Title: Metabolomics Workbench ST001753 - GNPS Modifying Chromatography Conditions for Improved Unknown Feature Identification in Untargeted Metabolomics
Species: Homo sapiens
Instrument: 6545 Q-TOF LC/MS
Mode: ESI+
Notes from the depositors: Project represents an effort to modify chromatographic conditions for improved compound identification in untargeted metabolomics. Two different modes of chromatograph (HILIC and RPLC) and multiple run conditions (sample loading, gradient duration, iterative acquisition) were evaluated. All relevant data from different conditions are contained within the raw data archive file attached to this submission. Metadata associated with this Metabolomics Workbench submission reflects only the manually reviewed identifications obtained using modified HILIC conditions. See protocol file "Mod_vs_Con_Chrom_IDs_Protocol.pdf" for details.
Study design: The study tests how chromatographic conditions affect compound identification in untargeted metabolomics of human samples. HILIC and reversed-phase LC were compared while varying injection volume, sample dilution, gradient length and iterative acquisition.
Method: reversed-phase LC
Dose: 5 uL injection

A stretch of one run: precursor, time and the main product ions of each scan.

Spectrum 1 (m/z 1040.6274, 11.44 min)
104.1055: 57.3
184.0711: 22.0
207.1745: 15.3
403.2757: 20.8
459.2448: 6.6
479.3202: 6.7
486.9039: 5.3
490.3312: 7.2
502.3010: 10.1
518.3147: 100.0
519.3192: 57.1
519.7143: 9.2
520.2968: 18.5
520.3280: 10.6
522.3332: 20.0
534.2560: 8.3
544.3363: 39.6
546.2524: 8.0
546.3566: 13.1
590.1887: 9.9
595.3321: 9.4
599.1169: 5.4
622.1946: 21.6
623.2315: 5.3
637.3031: 6.6
699.3763: 9.8
914.4014: 11.4
949.9040: 15.2
993.9925: 6.6
995.0443: 8.4
1006.1705: 16.0
1006.9948: 9.7
1008.3294: 7.5
1013.6600: 8.0
1017.1180: 22.5
1022.0426: 12.6

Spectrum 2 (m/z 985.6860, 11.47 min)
71.0742: 6.9
104.1067: 45.8
349.2266: 1.6
459.2556: 2.5
485.2593: 4.2
518.3176: 45.9
519.3240: 26.5
520.3203: 4.1
520.5627: 1.7
523.3530: 6.6
532.3309: 2.3
534.2943: 1.8
544.3350: 100.0
544.8073: 2.2
545.3380: 59.0
546.2736: 5.1
546.3414: 14.3
546.6106: 1.4
547.3389: 3.5
549.3463: 3.6
570.3436: 1.5
578.4016: 3.0
675.2797: 3.2
698.2595: 4.3
794.2574: 3.0
806.4675: 1.7
820.4791: 4.3
889.1372: 2.6
894.5815: 3.7
906.4882: 2.0
912.9910: 4.9
917.4831: 1.8
921.4444: 3.6
951.5566: 3.2
959.5515: 2.7
976.3729: 3.9

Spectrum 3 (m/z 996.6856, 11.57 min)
104.1079: 15.5
485.2589: 9.4
502.3224: 15.6
503.3275: 12.5
504.3171: 3.7
505.3148: 5.1
506.3268: 4.8
518.3230: 6.3
527.3286: 3.8
532.3371: 39.7
534.3495: 3.0
539.4269: 2.9
544.0527: 2.8
544.2794: 6.9
544.3378: 100.0
544.4968: 3.2
544.5889: 2.9
545.3395: 10.6
545.9476: 2.8
558.3890: 4.2
574.1550: 3.2
666.1312: 3.0
689.3905: 2.9
724.2510: 7.7
753.4676: 4.9
768.3504: 3.4
855.3489: 5.2
871.9975: 6.7
896.4112: 2.8
900.3132: 8.9
919.4539: 4.0
928.5131: 2.9
939.8826: 8.6
960.0358: 2.7
979.8504: 4.8
996.6937: 5.6

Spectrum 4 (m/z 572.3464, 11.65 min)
86.0943: 1.4
104.1064: 38.7
105.1106: 5.4
127.0725: 1.1
129.0872: 1.0
171.0987: 1.7
183.1348: 1.1
184.0730: 2.6
185.0751: 1.0
259.2010: 1.0
423.2235: 4.7
445.2667: 29.1
446.2675: 2.0
504.3412: 100.0
505.3447: 14.5
513.2856: 3.9
526.3197: 1.7
548.3538: 1.0
549.3375: 1.3
554.3602: 1.2

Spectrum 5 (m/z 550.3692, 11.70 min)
43.0185: 41.4
46.0661: 71.1
55.0193: 81.4
83.0828: 63.8
88.1122: 100.0
101.0230: 40.2
104.1070: 41.5
135.1154: 46.4
136.1098: 41.6
146.9789: 47.4
152.1192: 75.6
156.1103: 42.6
165.1643: 58.6
171.0980: 59.2
184.0745: 87.7
187.0966: 43.2
191.1364: 54.4
244.1752: 41.3
261.1805: 42.2
283.9922: 43.4
284.1048: 77.7
321.3109: 38.9
339.2503: 54.6
340.2534: 63.7
350.3542: 56.2
357.2360: 46.8
364.3296: 53.1
407.3148: 86.4
438.1877: 73.2
490.2928: 54.7
491.2906: 53.3
505.4175: 40.4
515.3715: 59.2
532.3623: 54.1
532.4393: 43.2
533.3550: 44.5

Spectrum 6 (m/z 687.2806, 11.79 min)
184.0716: 3.4
203.0012: 2.6
242.9086: 4.8
277.0146: 1.9
301.9880: 4.1
307.0315: 4.4
315.9372: 2.3
341.0091: 1.0
345.0007: 12.0
371.3573: 5.0
375.0138: 49.0
479.4007: 0.9
482.1763: 1.1
539.1443: 3.5
540.2475: 1.4
547.3557: 5.3
563.2676: 3.3
582.2918: 3.2
583.2801: 1.0
584.1806: 0.6
585.8535: 0.7
586.2325: 3.1
619.2811: 1.5
629.3223: 1.8
641.2764: 4.4
642.2742: 2.4
648.7469: 6.4
687.2797: 100.0

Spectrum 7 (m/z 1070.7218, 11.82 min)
86.0952: 1.1
104.1064: 11.8
105.1078: 1.1
290.1228: 0.6
487.2763: 2.8
488.2795: 2.0
530.3586: 2.2
546.3511: 22.1
547.3547: 16.1
548.3553: 2.1
1070.7185: 100.0

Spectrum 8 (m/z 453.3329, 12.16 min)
46.0741: 2.2
55.0640: 5.2
57.0806: 5.8
62.0704: 3.4
95.0975: 2.5
97.0758: 1.7
107.0952: 2.3
111.1272: 3.1
137.1443: 3.5
163.1622: 6.3
174.8880: 3.2
187.0119: 2.6
187.0495: 100.0
199.1581: 4.2
222.1744: 1.9
237.2159: 2.5
251.2504: 3.6
262.8693: 7.1
273.8090: 5.2
274.8104: 2.7
289.8040: 3.3
293.2506: 2.2
301.1541: 1.9
306.2614: 3.2
318.8046: 21.8
319.1720: 2.1
319.8109: 2.4
342.1122: 2.8
363.8045: 21.5
365.2523: 2.5
389.9883: 2.8
403.3693: 3.3
408.7976: 29.1
413.2830: 2.2
417.3866: 9.4
418.3852: 2.2

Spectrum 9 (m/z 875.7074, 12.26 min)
74.0972: 1.8
127.0697: 1.8
149.0897: 2.8
149.1338: 2.5
184.0724: 13.7
185.0757: 2.9
218.1968: 2.9
228.9586: 3.1
261.2173: 2.0
285.2245: 4.1
354.2828: 3.2
363.2347: 1.7
423.1106: 3.2
473.2987: 3.2
485.3185: 2.3
498.2346: 1.9
572.2878: 2.0
593.1079: 2.4
593.4585: 3.3
651.2433: 2.9
663.3657: 1.9
693.5511: 1.8
711.5838: 1.9
739.5138: 1.9
752.4756: 2.7
767.6115: 2.3
804.3401: 2.8
807.6031: 2.0
808.5342: 1.7
808.5755: 2.4
817.4803: 3.3
817.6078: 3.1
839.5566: 1.8
841.5555: 2.0
852.3439: 2.7
875.7065: 100.0

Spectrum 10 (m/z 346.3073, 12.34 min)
73.0621: 2.8
90.9760: 18.0
112.9882: 3.8
113.1046: 9.0
138.0966: 6.5
145.0019: 6.0
157.0994: 6.2
186.0381: 2.9
196.0938: 6.3
198.0080: 5.5
205.9642: 8.7
206.0328: 4.4
214.0415: 3.6
225.0741: 8.4
225.9755: 2.0
226.0705: 4.1
235.0553: 4.7
241.0962: 18.7
243.0053: 10.7
251.1169: 2.8
255.1100: 17.5
256.1248: 4.0
258.0208: 5.5
264.1374: 7.4
268.8882: 3.4
271.1417: 7.7
282.0949: 1.9
283.1050: 25.0
284.2881: 2.0
287.1332: 3.2
298.3094: 14.8
311.2935: 7.4
314.2157: 2.9
315.1357: 17.6
316.1328: 2.8
346.3066: 100.0

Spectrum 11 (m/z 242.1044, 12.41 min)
51.9393: 59.8
51.9679: 4.1
54.0453: 52.6
54.0738: 2.9
57.0685: 11.0
87.9815: 31.6
88.0742: 8.9
105.0556: 71.5
105.1017: 4.1
117.0643: 12.7
140.0831: 7.8
140.9596: 26.8
140.9768: 7.1
154.0609: 31.7
166.8706: 45.1
166.9151: 1.8
168.0787: 30.0
168.8674: 14.1
171.0885: 45.7
199.0838: 100.0
199.1437: 2.7
213.0981: 40.6
213.1573: 1.5
224.0882: 4.1
227.0811: 61.3
242.1060: 28.6

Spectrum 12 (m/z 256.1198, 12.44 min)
43.0557: 73.8
56.0486: 40.2
110.1009: 23.0
111.9514: 62.7
111.9954: 2.7
117.8821: 74.2
127.9525: 83.7
127.9799: 9.7
138.0130: 62.5
139.0347: 35.6
165.1234: 38.4
168.8669: 100.0
168.9014: 9.8
180.8649: 43.2
182.8630: 23.6
196.9713: 32.5
198.0909: 68.3
198.1286: 5.3
226.0801: 30.5
226.9860: 16.8
227.1176: 66.7
227.1643: 2.7
240.0954: 21.3
241.0958: 71.5

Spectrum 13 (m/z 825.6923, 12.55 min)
57.0689: 1.4
64.9779: 0.8
123.0391: 1.3
125.0038: 1.6
184.0291: 0.9
184.0722: 47.7
185.0777: 6.3
186.0779: 2.3
304.2302: 1.2
397.2123: 1.0
545.4636: 1.5
569.4505: 1.4
597.4456: 1.1
601.2823: 0.8
621.9326: 1.0
641.4940: 0.8
642.5007: 1.1
667.5156: 0.9
669.4904: 1.0
700.3586: 1.1
763.4996: 0.8
766.4911: 1.2
767.4631: 1.2
784.0209: 1.0
802.7425: 1.2
807.5691: 74.1
808.4756: 0.8
808.5803: 19.0
825.6925: 100.0

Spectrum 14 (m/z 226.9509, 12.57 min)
69.0338: 3.2
81.0709: 14.0
83.0820: 1.8
90.9771: 100.0
91.0178: 1.4
93.0705: 1.3
126.9474: 18.1
151.0957: 5.5
166.0713: 4.3
167.0857: 1.1
171.1002: 25.8
194.0195: 3.6

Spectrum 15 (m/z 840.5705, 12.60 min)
86.0988: 13.3
129.0704: 4.2
184.0726: 80.3
185.0745: 12.9
226.9520: 5.3
324.9937: 5.9
396.8365: 5.1
495.4286: 7.2
504.8105: 10.4
515.4832: 8.3
529.2579: 6.4
552.5074: 5.8
558.2092: 4.9
592.2552: 4.7
657.4625: 3.7
671.4921: 3.5
696.5173: 7.3
704.3700: 7.0
710.8038: 3.8
755.5643: 9.4
763.4877: 3.8
765.5623: 3.7
773.3860: 5.3
774.4658: 4.1
781.4841: 6.7
794.9104: 4.8
795.6408: 3.8
806.5713: 8.4
807.5671: 4.8
817.9454: 6.9
821.5492: 4.8
822.5622: 4.0
822.6232: 4.0
823.5581: 7.6
824.5530: 7.2
840.5735: 100.0

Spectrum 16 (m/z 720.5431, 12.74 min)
69.0679: 5.6
97.1014: 12.4
184.0716: 19.2
185.0715: 6.5
189.1584: 4.4
215.1245: 3.6
226.9500: 4.2
362.9151: 4.5
369.3467: 18.1
370.9363: 3.9
418.0238: 9.6
443.1430: 3.7
496.3413: 5.1
505.7464: 12.3
516.8544: 15.3
517.3770: 10.1
538.4532: 34.5
539.5194: 17.3
540.5163: 11.8
574.4619: 5.6
581.4541: 15.5
596.5237: 3.0
612.4189: 3.8
642.1364: 4.0
646.1403: 5.3
653.3912: 6.0
658.2014: 4.1
662.3659: 5.6
662.4500: 100.0
662.5798: 3.3
668.8392: 13.2
694.7848: 3.3
698.9413: 6.0
702.5165: 3.5
703.1147: 7.1
720.5499: 53.6

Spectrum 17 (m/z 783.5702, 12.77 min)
86.0961: 5.0
104.1047: 4.7
148.0005: 3.6
149.0916: 1.7
184.0732: 100.0
185.0769: 15.3
255.1399: 2.2
305.9767: 3.6
313.2733: 4.8
338.2817: 3.3
442.2086: 5.0
469.3610: 3.6
493.0089: 5.2
500.3237: 1.4
540.3663: 1.6
543.3279: 4.7
544.3409: 2.2
578.4883: 1.3
579.8273: 3.8
599.5046: 1.9
663.4581: 1.2
675.7435: 1.4
698.1442: 1.1
715.5180: 1.8
729.5469: 1.3
737.2597: 1.9
743.3221: 3.7
748.7552: 1.9
765.5621: 40.4
766.0098: 4.0
766.5703: 44.3
783.5714: 50.4

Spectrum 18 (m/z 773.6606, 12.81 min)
86.0948: 0.9
95.0847: 2.2
168.0726: 1.6
184.0744: 33.5
185.0715: 1.4
191.1771: 7.3
239.0844: 1.7
307.8969: 1.7
342.2893: 3.1
383.0766: 2.4
383.2520: 2.5
390.2732: 7.3
424.3300: 1.6
490.4789: 1.7
518.4144: 1.8
545.4248: 1.0
565.2642: 1.5
568.4351: 0.9
573.3957: 1.3
594.5508: 1.8
603.5271: 1.5
611.4130: 2.1
616.4044: 1.0
627.5452: 0.9
641.6634: 2.9
661.7112: 1.2
705.4695: 1.0
706.3726: 1.6
713.4158: 1.1
715.4201: 2.7
725.9634: 1.6
728.1682: 2.8
741.3186: 3.6
755.8693: 2.4
756.5588: 7.2
773.6581: 100.0

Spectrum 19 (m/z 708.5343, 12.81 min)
46.0667: 45.3
184.0752: 8.4
225.1758: 6.5
227.1965: 6.4
277.2147: 5.3
287.2338: 5.0
356.3095: 8.5
411.3353: 4.8
471.9919: 7.9
491.3953: 7.5
491.4430: 4.3
495.2649: 4.1
508.2052: 7.8
525.4393: 8.7
526.4570: 30.6
551.3268: 4.9
551.7942: 5.2
564.1331: 6.9
573.3808: 7.9
575.8220: 6.0
607.3856: 33.0
608.3970: 7.5
626.6693: 7.1
635.8760: 11.6
649.4400: 4.4
649.8145: 4.5
650.4474: 100.0
651.3511: 4.3
652.5923: 4.6
663.4476: 22.8
664.4506: 11.7
676.3847: 14.9
676.8547: 9.5
679.8889: 14.0
685.1677: 17.4
708.5379: 72.2

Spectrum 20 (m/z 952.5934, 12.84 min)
59.0612: 4.6
64.9749: 5.0
86.0941: 5.6
327.2272: 4.1
339.2889: 3.6
488.4196: 4.7
522.1445: 3.2
575.4991: 5.2
578.2753: 3.6
579.2372: 3.9
589.4724: 3.8
612.7816: 7.6
619.4690: 3.6
625.4000: 4.9
677.4251: 3.1
732.2382: 9.8
749.4609: 4.4
757.0910: 8.4
758.4874: 11.9
780.9675: 4.2
799.5652: 8.3
806.5760: 4.0
819.3957: 3.8
824.5773: 6.4
853.2557: 3.8
863.4142: 7.5
884.6032: 100.0
885.0491: 4.6
885.6099: 33.4
887.3503: 4.1
889.3926: 7.2
906.5839: 7.4
906.6450: 3.1
907.3929: 3.2
907.5997: 3.4
952.5927: 13.6

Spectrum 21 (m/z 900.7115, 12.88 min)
46.0655: 4.4
74.0940: 2.2
81.0688: 1.8
246.9446: 2.8
325.9948: 2.2
437.1884: 2.5
492.7967: 0.9
534.2446: 0.8
603.1339: 0.8
603.4551: 1.5
623.5024: 3.5
624.5013: 2.3
627.4537: 0.9
635.8693: 1.3
688.6230: 0.9
719.4518: 2.0
764.0540: 1.7
765.5338: 1.0
773.5123: 3.7
832.1794: 1.0
832.5743: 21.2
833.1931: 1.2
833.5817: 9.0
840.6302: 1.0
841.5283: 1.2
846.4093: 1.9
846.4682: 1.1
850.5781: 1.7
854.5071: 1.5
866.2758: 1.1
868.1928: 1.0
882.7380: 1.0
883.5917: 2.3
883.7505: 1.6
891.5588: 1.2
900.7131: 100.0

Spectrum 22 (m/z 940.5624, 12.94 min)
123.1153: 5.3
126.0907: 3.4
263.2324: 6.7
279.9959: 3.1
307.0105: 6.5
311.2288: 6.1
402.2062: 3.8
449.9174: 3.0
577.5194: 3.5
602.3489: 4.7
613.4805: 5.4
617.5090: 4.0
623.5121: 4.4
628.5397: 3.1
653.3992: 6.4
689.5074: 5.9
697.5212: 6.8
698.5219: 19.2
699.7022: 2.9
773.5619: 4.8
804.5374: 6.0
813.4799: 10.2
813.5161: 7.7
814.5020: 4.9
815.9565: 3.1
844.7390: 7.2
858.0002: 5.6
872.5771: 100.0
873.5839: 23.9
895.7179: 3.0
902.2166: 3.4
902.4327: 8.9
904.7527: 3.0
905.7532: 5.7
906.7675: 3.2
940.5592: 18.4

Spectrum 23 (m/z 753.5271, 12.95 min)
59.0491: 5.4
90.9773: 3.4
146.9802: 2.8
184.0734: 100.0
185.0773: 11.7
206.1438: 3.3
236.2399: 8.5
301.0139: 4.9
332.2846: 3.4
368.3416: 3.1
421.0506: 2.5
461.9123: 4.2
484.7249: 4.5
490.9769: 3.9
491.2329: 2.6
515.4562: 5.2
535.2418: 6.2
570.4694: 2.5
594.7739: 8.5
612.5521: 3.4
623.3440: 4.5
638.4542: 13.0
640.4443: 4.7
675.5332: 3.2
685.5249: 4.9
686.3638: 3.8
694.4395: 3.5
697.5229: 12.2
698.5230: 7.1
718.9500: 5.3
723.4633: 3.0
729.9325: 3.7
730.4613: 2.5
741.6758: 2.9
745.5261: 3.8
753.5297: 82.0

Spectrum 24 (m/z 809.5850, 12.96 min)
45.0333: 5.0
86.0956: 4.2
124.0828: 5.0
146.9810: 3.4
184.0735: 100.0
185.0746: 5.0
201.1331: 2.6
226.9460: 5.6
284.1679: 2.9
312.1047: 2.7
547.3447: 2.2
614.4385: 3.1
621.4227: 3.1
626.5111: 2.6
638.4525: 4.5
639.4431: 4.7
644.5100: 2.3
649.8735: 2.7
681.3187: 3.5
697.5198: 17.3
698.5253: 13.0
699.5291: 7.9
733.4409: 2.3
735.3795: 2.4
741.5539: 3.8
745.5068: 5.9
775.0058: 3.6
776.5074: 2.8
778.2259: 2.4
785.5001: 2.9
786.4962: 2.9
791.5720: 12.4
792.4397: 4.6
792.5933: 49.3
792.8857: 2.7
809.5886: 81.3

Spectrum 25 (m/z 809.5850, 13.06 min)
86.0958: 11.9
115.0728: 11.6
120.9663: 8.0
184.0731: 96.8
185.0747: 16.9
186.0774: 8.9
268.1074: 6.7
342.1225: 9.3
518.2322: 5.2
549.4898: 6.3
552.3500: 5.1
621.4366: 5.5
650.4247: 8.6
659.3922: 6.2
662.4808: 9.0
664.4695: 8.5
667.3348: 6.3
689.3545: 5.2
709.4326: 9.1
723.5359: 15.4
724.5378: 8.4
724.5630: 7.7
725.5441: 6.9
736.6336: 7.0
737.4953: 5.7
742.5134: 5.1
747.4671: 5.0
750.4955: 7.9
764.4871: 7.6
785.9781: 6.2
786.4949: 7.1
786.5280: 9.1
791.5866: 8.3
792.5931: 46.7
796.5260: 9.0
809.5887: 100.0

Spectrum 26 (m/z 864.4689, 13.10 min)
184.0756: 3.3
272.9759: 1.8
298.0144: 1.9
332.1170: 2.5
456.8541: 1.7
522.4788: 2.1
582.2546: 4.1
602.5225: 1.7
661.4550: 1.9
664.4661: 2.1
723.5334: 7.0
724.5433: 2.3
725.5590: 2.1
736.0272: 1.8
737.4715: 1.9
745.4681: 2.6
751.5806: 1.8
784.4500: 1.8
796.4398: 3.1
796.5444: 42.8
797.5535: 4.2
800.5303: 1.9
804.5350: 2.1
805.4874: 5.1
805.5917: 1.7
818.0457: 1.6
818.4609: 100.0
819.4641: 22.7
824.5103: 1.4
825.4542: 3.2
831.0364: 1.9
838.9676: 1.4
846.6288: 6.5
847.6165: 1.9
849.4821: 1.6
864.4692: 16.0

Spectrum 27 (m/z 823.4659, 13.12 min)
87.0996: 18.5
124.9993: 11.4
184.0735: 19.1
217.8557: 15.7
305.9725: 33.5
525.4792: 8.3
568.2454: 5.9
618.4586: 5.8
640.4980: 9.2
640.5669: 4.5
640.6152: 4.8
641.5135: 5.0
641.7567: 4.5
660.1032: 4.6
699.5320: 4.6
723.5472: 12.2
728.3589: 5.3
730.5120: 5.0
747.4914: 6.0
749.5676: 6.6
753.5555: 6.3
755.5397: 14.3
757.9541: 6.7
763.4776: 5.1
764.4879: 23.9
765.4745: 5.3
765.5060: 6.6
774.2158: 6.2
776.5067: 4.6
782.8525: 4.9
791.3260: 4.4
801.5134: 6.7
805.5495: 7.1
805.5764: 4.6
807.4599: 5.6
823.4633: 100.0

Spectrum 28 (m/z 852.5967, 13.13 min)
116.0622: 8.1
131.0868: 10.2
146.9804: 12.6
184.0726: 88.2
218.9227: 5.9
276.9430: 6.0
376.1091: 5.8
500.3165: 6.4
530.7595: 7.1
575.4979: 28.4
608.3323: 5.2
665.4641: 4.6
667.4167: 27.7
667.5232: 5.7
669.5405: 6.7
699.1207: 6.4
699.5334: 4.6
707.4454: 11.3
708.4557: 10.7
712.4188: 9.4
723.5437: 17.0
726.5544: 9.0
739.6639: 5.7
747.8977: 5.7
784.5464: 12.4
785.5535: 7.4
793.5317: 11.8
793.5997: 9.2
794.6100: 5.9
804.4307: 5.3
806.3748: 6.1
806.4625: 29.4
807.4776: 11.6
834.5957: 93.3
835.6125: 6.8
852.5954: 100.0

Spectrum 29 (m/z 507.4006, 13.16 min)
57.0688: 26.8
151.0573: 78.7
151.0978: 5.7
158.9610: 28.8
163.9002: 3.2
179.1775: 6.1
239.1475: 35.5
239.8283: 33.7
266.0441: 76.0
266.0790: 11.9
266.1048: 2.2
311.3231: 9.9
324.9874: 27.2
388.7656: 19.6
411.8445: 10.9
419.0419: 4.7
439.8725: 8.3
442.7973: 15.8
443.9007: 50.2
448.3942: 28.2
475.1225: 10.0
489.4019: 42.0
507.3989: 100.0

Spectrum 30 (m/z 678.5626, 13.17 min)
46.0657: 1.2
80.9728: 1.3
86.0951: 2.5
87.1016: 1.1
124.9990: 1.2
184.0726: 100.0
185.0762: 14.7
186.0782: 1.5
339.2848: 1.4
522.2241: 1.0
678.5598: 22.9

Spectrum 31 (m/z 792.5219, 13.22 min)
111.0831: 11.8
146.9812: 10.9
184.0729: 55.6
206.0533: 4.8
214.1193: 4.1
224.9595: 3.7
295.1819: 6.2
521.2567: 8.7
522.2610: 17.7
540.4686: 4.7
614.8854: 6.4
651.5240: 6.5
651.5552: 3.9
653.4662: 4.9
656.4622: 5.6
664.4622: 5.2
665.4583: 12.1
684.7346: 3.7
694.4524: 4.7
711.5500: 3.6
723.5292: 4.1
724.5425: 100.0
725.5457: 8.4
733.4312: 14.0
746.4708: 10.1
747.4848: 7.2
751.3027: 3.9
757.5586: 5.5
762.4024: 4.3
764.5087: 3.3
774.5462: 3.6
776.5241: 6.3
778.4904: 5.3
780.5383: 10.0
781.5512: 12.0
792.5151: 45.5

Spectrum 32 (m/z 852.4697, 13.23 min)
71.0714: 9.5
184.0725: 66.8
202.1700: 15.3
213.9102: 11.9
305.9747: 11.8
318.1012: 9.3
328.1804: 8.2
433.2889: 20.9
480.2766: 7.8
571.4665: 7.5
575.5059: 41.4
582.2499: 8.0
605.4704: 9.9
627.3824: 13.7
660.5241: 7.8
690.4818: 9.6
693.8635: 8.1
707.4467: 13.8
712.5440: 16.2
716.5001: 6.7
740.1378: 19.5
753.5065: 11.7
754.5107: 7.5
784.4869: 16.3
793.5069: 16.4
793.9158: 7.0
806.4553: 100.0
807.4633: 27.4
820.0053: 7.4
820.4869: 10.1
827.5386: 9.3
829.4740: 8.0
829.5101: 8.5
834.5967: 86.3
836.4600: 10.2
842.9790: 11.3

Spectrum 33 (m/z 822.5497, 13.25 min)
46.0659: 1.5
86.0950: 2.2
105.1097: 2.1
133.0853: 2.2
146.9807: 3.7
184.0720: 6.4
249.0984: 1.0
343.2262: 1.8
549.4762: 2.3
568.7515: 1.5
570.4472: 1.1
571.4527: 2.0
694.4419: 3.0
695.4567: 5.3
721.3903: 2.2
752.5129: 3.6
753.5238: 5.6
754.3433: 1.2
754.5250: 100.0
755.5190: 10.6
763.4753: 2.0
764.4813: 1.1
775.4972: 1.1
776.5518: 1.4
802.5219: 1.7
819.9360: 2.4

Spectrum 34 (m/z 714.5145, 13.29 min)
57.0703: 3.0
71.0713: 1.1
81.0710: 1.7
86.0977: 5.5
109.0624: 1.5
146.9802: 5.8
184.0731: 100.0
184.2127: 1.2
189.1617: 1.4
226.9534: 1.7
229.1935: 2.3
295.1080: 2.8
306.8895: 1.3
336.9199: 2.2
370.2671: 2.0
381.2449: 1.1
383.2957: 2.5
397.9334: 1.7
450.3023: 1.3
531.4401: 2.0
531.4786: 1.4
534.5720: 1.1
573.4821: 3.3
574.4824: 2.9
654.4771: 1.0
655.4288: 7.3
656.4305: 2.2
656.4832: 1.8
658.3922: 1.3
697.5483: 1.8
714.5075: 25.5

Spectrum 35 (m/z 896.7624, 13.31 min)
46.0657: 30.0
76.9958: 3.2
97.0619: 3.5
104.1074: 3.4
113.0958: 3.7
121.0990: 3.8
141.1267: 4.8
149.1330: 3.7
263.2354: 3.3
277.2135: 3.5
325.0024: 3.6
326.0397: 4.0
491.3495: 3.7
510.0191: 3.0
515.8235: 3.7
597.4810: 8.9
599.5021: 100.0
600.5041: 12.2
601.5166: 9.4
602.5234: 4.5
613.4771: 5.4
616.5022: 3.3
645.4595: 3.6
672.4195: 2.7
743.4429: 4.2
784.5725: 3.3
802.5271: 10.3
827.5173: 4.3
828.5435: 7.6
829.5349: 3.0
830.5258: 2.6
844.5877: 2.9
865.6161: 3.5
879.7397: 37.8
880.7468: 4.9
896.7652: 47.9

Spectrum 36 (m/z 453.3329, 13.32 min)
127.1101: 1.7
172.8634: 6.2
187.0012: 2.1
187.0356: 100.0
187.0879: 1.3
188.0382: 7.5
201.8639: 3.0
217.9617: 1.6
260.8602: 2.8
262.8593: 3.4
263.1605: 3.2
273.7968: 6.7
289.7880: 4.9
299.2560: 1.2
318.7937: 31.9
319.7957: 1.7
337.9543: 3.0
363.7904: 16.7
379.7890: 8.6
380.1938: 3.7
406.8354: 1.2
408.7874: 11.5
453.3340: 52.5

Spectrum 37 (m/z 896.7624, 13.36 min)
123.1182: 1.8
179.1791: 1.5
180.1879: 1.8
184.0750: 1.6
215.1754: 1.6
307.0251: 1.6
323.0066: 6.8
324.0056: 1.2
325.0011: 100.0
476.3075: 3.3
497.3442: 1.2
502.3304: 4.6
573.4802: 1.6
589.2324: 1.7
598.4907: 1.5
599.5023: 35.4
600.5032: 6.8
601.5076: 1.4
614.4879: 1.2
643.2107: 1.5
645.4879: 2.8
701.8059: 1.2
733.3649: 1.4
742.3632: 1.5
743.4413: 1.2
769.4681: 1.2
778.5349: 1.4
783.5372: 1.6
828.5471: 18.2
829.5497: 8.0
851.4703: 2.1
852.5585: 1.8
853.4828: 1.7
879.7455: 7.8
880.7429: 1.4
896.7661: 15.9

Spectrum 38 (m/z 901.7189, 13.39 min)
86.0955: 15.4
311.2586: 16.0
313.2657: 21.7
326.9925: 61.9
381.0121: 9.8
483.1978: 7.8
585.2151: 15.2
585.4499: 12.5
608.2603: 14.4
621.4728: 11.3
625.5150: 8.1
667.4785: 18.0
719.4575: 9.1
725.4821: 9.1
725.5536: 13.1
753.5264: 14.3
766.4683: 20.8
767.4432: 25.2
778.5306: 14.6
779.5289: 11.9
782.1658: 11.6
793.4681: 30.1
795.5334: 14.6
802.5013: 34.8
803.5337: 11.0
807.4747: 7.0
808.4852: 19.6
850.4268: 14.2
852.5598: 16.6
853.5443: 34.8
870.5385: 15.2
873.5366: 7.5
887.4907: 7.7
892.3073: 9.2
894.5508: 7.3
901.7183: 100.0

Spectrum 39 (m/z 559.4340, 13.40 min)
151.1452: 2.6
205.8989: 3.8
223.9584: 10.8
257.9559: 9.7
263.9673: 1.9
279.1931: 6.1
279.2240: 11.9
283.2343: 10.2
315.2194: 6.3
409.3328: 13.7
541.4693: 12.5
541.5252: 1.7
559.4283: 100.0

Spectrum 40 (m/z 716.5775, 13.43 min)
86.0957: 12.5
184.0734: 100.0
185.0744: 10.4
198.0897: 34.4
198.1637: 1.4
503.4943: 4.7
520.5085: 2.9
575.5052: 60.4
683.5150: 1.5
686.5323: 28.8
687.0254: 15.4
716.5673: 50.4
